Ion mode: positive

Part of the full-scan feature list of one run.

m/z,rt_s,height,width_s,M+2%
124.959,341,6.1e0,2,-
213.898,341,3.0e0,5,-
112.955,342,1.4e1,4,-
165.979,342,4.1e0,5,-
159.969,342,1.4e1,16,-
241.887,342,9.1e0,4,-
692.232,342,8.1e0,5,-
129.960,342,4.5e0,7,-
182.192,342,3.0e0,4,-
408.815,343,2.0e0,4,-
100.511,344,1.5e1,7,-
169.975,344,8.1e0,5,-
401.133,345,3.0e0,5,-
115.967,346,2.1e1,5,-
149.953,346,6.6e0,5,-
426.036,346,3.0e0,3,-
331.087,346,1.8e1,3,-
101.071,346,2.2e0,5,-
674.219,346,2.0e0,4,-
659.199,347,5.1e0,4,-
195.915,347,4.7e0,4,-
143.043,347,4.1e0,5,-
144.979,347,3.5e0,4,-
195.130,347,2.0e0,5,-
221.073,347,2.0e0,4,-
158.002,348,1.7e1,8,-
691.181,348,2.0e0,3,-
111.987,349,1.6e1,5,-
100.012,349,4.1e0,6,-
155.981,349,4.1e0,3,-
102.092,350,1.1e1,5,-
117.955,350,9.1e0,4,-
227.026,351,1.5e1,3,-
145.930,351,1.2e1,2,-
102.097,351,9.1e0,4,-
111.521,352,8.1e0,8,-
139.039,353,2.4e1,4,-
251.003,353,6.1e0,5,-
142.970,353,4.7e0,3,-
159.970,354,8.6e0,5,-
110.020,355,2.3e1,18,-
100.508,356,1.5e1,14,-
527.166,356,7.1e0,5,-
145.932,357,1.1e1,5,-
112.018,357,2.6e1,18,-
158.002,357,1.4e1,4,-
687.205,358,1.5e1,5,-
130.009,358,9.1e0,8,-
102.091,358,7.1e0,6,-
156.966,359,1.0e1,3,-
112.958,360,1.2e1,6,-
139.988,360,8.1e0,5,-
111.986,361,2.1e1,6,-
171.993,361,1.3e1,6,-
126.966,361,7.1e0,3,-
115.972,362,1.8e1,6,-
469.117,362,1.3e1,3,-
143.961,362,9.1e0,3,-
775.214,363,1.4e1,5,-
117.961,363,7.1e0,3,-
143.968,363,1.2e1,5,-
660.198,363,1.0e1,3,-
111.518,363,8.1e0,4,-
111.980,364,2.0e1,4,-
117.934,365,7.1e0,5,-
140.998,365,5.0e0,7,-
1461.684,366,1.4e1,3,-
102.013,366,9.4e0,6,-
671.187,366,2.2e1,4,-
629.130,366,1.4e1,3,-
199.992,366,3.0e0,5,-
117.962,367,7.1e0,9,-
758.285,367,3.0e0,5,-
169.980,367,1.8e1,4,-
158.006,367,1.6e1,7,-
165.986,367,6.1e0,3,-
699.181,367,5.2e0,2,-
145.930,368,1.3e1,6,-
236.949,369,7.1e0,4,-
937.299,369,2.0e0,4,-
154.997,370,1.8e1,4,-
114.979,370,9.7e0,4,-
182.982,370,1.6e1,9,-
144.987,370,4.1e0,2,-
100.017,371,4.2e0,6,-
156.965,371,1.1e1,6,-
129.955,371,7.1e0,5,-
115.969,372,1.4e1,3,-
241.887,372,1.1e1,4,-
112.020,372,2.3e1,6,-
139.998,373,1.0e1,3,-
114.971,373,1.3e1,6,-
643.186,373,7.1e0,3,-
110.019,374,2.5e1,34,-
129.952,374,4.1e0,5,-
159.972,374,1.4e1,4,-
112.960,375,1.6e1,11,-
331.084,375,1.9e1,5,-
316.150,375,9.0e0,5,-
114.974,376,1.5e1,5,-
102.094,376,8.1e0,9,-
139.959,376,4.1e0,4,-
145.931,377,1.4e1,5,-
431.144,378,1.5e1,5,-
342.288,378,5.8e0,3,-
116.973,378,3.0e0,6,-
179.142,378,1.9e1,3,-
138.975,379,4.3e0,6,-
109.982,379,2.0e0,4,-
497.132,379,2.0e0,6,-
493.137,380,6.1e0,3,-
177.062,380,3.0e0,3,-
180.152,380,3.0e0,4,-
111.987,381,2.5e1,7,-
145.940,381,1.7e1,4,-
475.115,381,5.1e0,6,-
1314.766,381,2.0e0,4,-
478.158,381,1.3e1,2,-
1030.877,381,2.0e0,5,-
137.982,381,2.0e0,7,-
171.996,382,1.2e1,8,-
102.509,382,5.3e0,5,-
439.104,382,3.0e0,4,-
110.022,383,1.6e1,5,-
140.959,383,4.1e0,4,-
184.979,384,7.1e0,5,-
155.978,384,5.1e0,3,-
241.887,386,1.0e1,3,-
101.076,386,2.0e0,6,-
129.958,386,3.0e0,6,-
117.938,387,1.3e1,5,-
729.214,387,2.3e1,5,-
110.523,387,4.1e0,5,-
1168.276,387,2.0e0,4,-
729.198,388,1.4e1,5,-
149.952,388,8.1e0,3,-
260.878,388,4.1e0,4,-
159.966,388,1.2e1,3,-
154.988,389,2.5e1,3,-
130.004,389,7.5e0,3,-
145.933,389,1.8e1,6,-
208.940,390,5.1e0,3,-
125.972,390,5.7e0,3,-
1071.034,390,2.0e0,4,-
156.969,391,1.6e1,5,-
129.955,391,5.1e0,3,-
112.016,391,2.9e1,23,-
213.893,392,6.1e0,4,-
102.091,394,7.8e0,11,-
509.155,394,4.1e0,2,-
243.890,394,3.0e0,3,-
275.879,394,2.0e0,5,-
115.964,394,1.5e1,4,-
137.987,395,5.9e0,4,-
154.994,395,1.8e1,4,-
112.963,396,1.7e1,11,-
125.975,396,3.0e0,3,-
158.000,398,1.5e1,7,-
175.047,398,3.0e0,4,-
100.511,398,1.6e1,7,-
112.517,398,6.9e0,10,-
139.989,399,1.5e1,5,-
127.970,399,4.5e0,9,-
711.394,399,4.1e0,5,-
141.009,399,3.1e0,2,-
313.904,399,3.0e0,4,-
169.982,400,1.9e1,5,-
130.004,400,1.1e1,5,-
102.130,400,4.1e0,3,-
262.852,400,3.0e0,4,-
129.959,401,6.1e0,2,-
100.955,401,3.0e0,6,-
208.950,402,6.1e0,5,-
114.967,402,7.1e0,5,-
111.520,403,9.1e0,14,-
110.022,403,1.5e1,6,-
156.964,403,9.0e0,7,-
149.950,403,6.1e0,7,-
111.960,403,4.2e0,5,-
101.075,403,2.0e0,4,-
131.969,404,4.1e0,5,-
184.987,404,1.4e1,5,-
187.970,404,5.1e0,4,-
102.504,404,2.0e0,5,-
112.017,405,3.5e1,20,-
241.888,406,1.4e1,6,-
130.013,406,1.1e1,6,-
113.019,406,8.1e0,3,-
110.019,407,2.5e1,7,-
158.004,407,2.0e1,4,-
129.956,407,3.0e0,3,-
153.008,408,4.1e0,3,-
114.972,409,1.2e1,3,-
167.984,409,3.0e0,5,-
934.799,409,2.0e0,4,-
142.970,410,1.1e1,3,-
201.012,412,5.1e0,6,-
111.520,412,8.1e0,4,-
140.961,413,5.1e0,5,-
102.133,413,3.0e0,6,-
130.008,414,1.2e1,3,-
147.971,414,6.1e0,7,-
127.970,414,4.1e0,3,-
158.006,414,1.7e1,7,-
563.294,415,3.0e0,3,-
137.991,416,8.1e0,7,-
112.527,416,5.1e0,7,-
155.992,416,4.1e0,5,-
101.068,417,4.1e0,3,-
100.511,417,1.5e1,23,-
201.025,417,7.1e0,6,-
169.978,418,1.9e1,4,-
114.976,418,1.3e1,9,-
149.953,418,8.1e0,6,-
557.183,418,6.1e0,6,-
111.524,418,1.2e1,7,-
131.969,418,5.1e0,4,-
110.022,420,2.0e1,6,-
138.967,421,5.1e0,5,-
100.016,421,5.1e0,7,-
234.032,421,2.0e0,5,-
111.984,421,2.4e1,7,-
112.961,421,2.0e1,4,-
139.993,421,1.5e1,6,-
153.011,421,5.1e0,5,-
115.966,422,1.8e1,14,-
173.003,422,3.0e0,3,-
330.086,422,8.1e0,4,-
110.526,422,6.1e0,3,-
102.130,422,2.0e0,4,-
110.019,423,2.4e1,18,-
157.998,423,1.6e1,4,-
130.005,423,1.0e1,4,-
102.015,424,8.1e0,4,-
102.097,424,4.2e0,5,-
113.025,424,6.1e0,7,-
143.043,424,6.1e0,5,-
101.508,424,4.1e0,6,-
114.968,425,1.3e1,5,-
145.937,425,1.7e1,2,-
165.987,425,5.1e0,5,-
112.518,426,5.9e0,6,-
142.977,426,4.7e0,3,-
528.170,427,2.4e1,5,-
711.368,427,1.6e1,4,-
171.997,427,1.3e1,6,-
140.993,427,8.1e0,9,-
383.159,427,2.9e1,4,-
351.215,427,2.8e1,5,-
177.130,427,1.0e1,5,-
235.171,427,8.1e0,5,-
385.158,428,1.9e1,5,-
145.930,428,8.1e0,3,-
149.130,428,2.1e1,5,-
135.115,429,7.1e0,3,-
131.971,429,6.1e0,4,-
266.063,429,2.8e1,6,-
156.972,429,1.2e1,4,-
1547.586,429,3.0e0,2,-
163.042,430,1.1e1,4,-
143.957,430,8.1e0,5,-
117.935,430,6.1e0,5,-
497.156,430,1.1e1,6,-
156.001,430,5.1e0,2,-
109.093,430,2.0e0,4,-
159.967,431,1.6e1,3,-
297.224,431,3.0e0,3,-
130.005,432,1.2e1,13,-
661.276,432,9.1e0,2,-
100.012,432,6.1e0,5,-
154.997,432,1.7e1,6,-
165.992,432,7.1e0,4,-
124.955,433,6.1e0,4,-
676.231,433,4.1e0,5,-
102.093,434,7.1e0,5,-
661.308,434,6.1e0,3,-
111.988,434,2.3e1,9,-
139.997,434,1.5e1,6,-
114.976,435,1.2e1,8,-
598.326,435,3.0e0,4,-
137.136,435,3.0e0,4,-
100.509,437,1.8e1,6,-
182.985,437,1.2e1,4,-
102.016,437,8.5e0,4,-
100.960,437,3.0e0,8,-
772.087,437,2.0e0,5,-
169.982,437,1.8e1,7,-
102.506,437,3.0e0,3,-
113.015,438,9.0e0,3,-
171.993,439,1.5e1,6,-
144.988,439,4.2e0,3,-
275.893,440,6.1e0,6,-
241.883,441,1.1e1,3,-
117.931,441,5.1e0,2,-
110.022,441,2.3e1,7,-
147.974,442,7.1e0,5,-
139.989,442,1.5e1,10,-
156.976,443,1.3e1,3,-
102.128,443,4.1e0,6,-
100.012,443,4.1e0,4,-
102.506,443,3.0e0,5,-
111.985,444,3.4e1,9,-
100.510,444,1.9e1,9,-
115.965,444,1.8e1,14,-
111.519,444,1.4e1,11,-
113.008,444,5.2e0,5,-
102.039,444,3.6e0,6,-
112.958,445,1.3e1,5,-
101.964,445,5.1e0,5,-
101.511,445,3.0e0,3,-
117.937,446,1.6e1,5,-
159.966,446,1.4e1,6,-
142.994,446,6.1e0,4,-
137.995,446,4.1e0,7,-
113.021,447,8.1e0,5,-
479.742,447,2.0e0,6,-
114.971,447,1.2e1,6,-
101.012,447,5.1e0,6,-
171.146,448,3.0e0,4,-
159.971,448,1.5e1,6,-
155.977,448,5.1e0,9,-
169.978,449,2.1e1,4,-
165.131,450,1.6e1,6,-
147.119,450,1.6e1,3,-
279.097,450,7.1e0,3,-
303.887,450,7.1e0,9,-
242.888,450,6.1e0,3,-
102.093,451,8.1e0,5,-
125.970,451,4.1e0,4,-
102.131,451,5.1e0,4,-
101.068,451,4.1e0,5,-
142.967,452,4.2e0,5,-
366.156,452,3.1e1,7,-
143.961,452,1.0e1,6,-
266.062,453,3.5e1,5,-
715.419,453,1.8e1,6,-
153.981,453,7.1e0,4,-
308.107,453,7.1e0,4,-
140.995,453,6.9e0,7,-
284.976,453,3.0e0,3,-
149.136,453,2.5e1,7,-
213.144,453,7.1e0,8,-
481.321,454,6.1e0,10,-
112.513,454,4.1e0,6,-
596.304,454,3.0e0,3,-
714.397,454,2.7e1,4,-
133.101,454,8.3e0,3,-
113.014,454,8.1e0,5,-
613.311,454,5.1e0,4,-
129.953,454,4.5e0,3,-
176.987,454,3.0e0,5,-
119.956,455,2.0e0,3,-
147.971,455,7.2e0,5,-
391.285,455,7.2e0,3,-
199.981,455,5.1e0,5,-
111.520,456,1.0e1,4,-
109.103,456,3.3e0,4,-
743.217,456,2.0e0,4,-
143.961,457,1.2e1,17,-
151.108,457,4.1e0,4,-
159.965,458,1.4e1,4,-
113.017,458,6.1e0,5,-
836.057,458,2.0e0,3,-
551.154,459,4.1e0,3,-
483.251,459,3.6e1,5,-
280.094,459,9.1e0,6,-
487.248,459,7.1e0,3,-
137.134,460,1.7e1,4,-
102.015,460,5.6e0,2,-
297.101,460,6.1e0,3,-
107.087,460,5.1e0,4,-
121.104,461,9.1e0,4,-
153.014,461,4.1e0,3,-
112.520,461,1.0e1,8,-
127.967,462,4.2e0,5,-
127.998,462,4.1e0,3,-
139.990,462,1.6e1,3,-
117.934,462,7.0e0,4,-
100.008,462,4.1e0,2,-
149.960,463,6.6e0,3,-
453.276,463,4.1e0,6,-
174.958,463,2.0e0,6,-
162.134,463,1.5e1,3,-
184.979,463,1.5e1,4,-
119.089,464,1.4e1,2,-
297.095,464,5.1e0,4,-
159.965,465,1.1e1,6,-
137.133,465,9.1e0,3,-
154.999,465,1.8e1,4,-
121.101,465,6.1e0,4,-
208.942,465,5.1e0,3,-
482.243,466,1.9e1,3,-
129.955,466,6.1e0,2,-
213.880,466,3.0e0,4,-
145.928,467,1.1e1,4,-
102.506,467,4.1e0,3,-
139.032,467,4.1e0,4,-
130.010,468,9.1e0,8,-
245.863,468,4.1e0,2,-
138.977,468,4.1e0,4,-
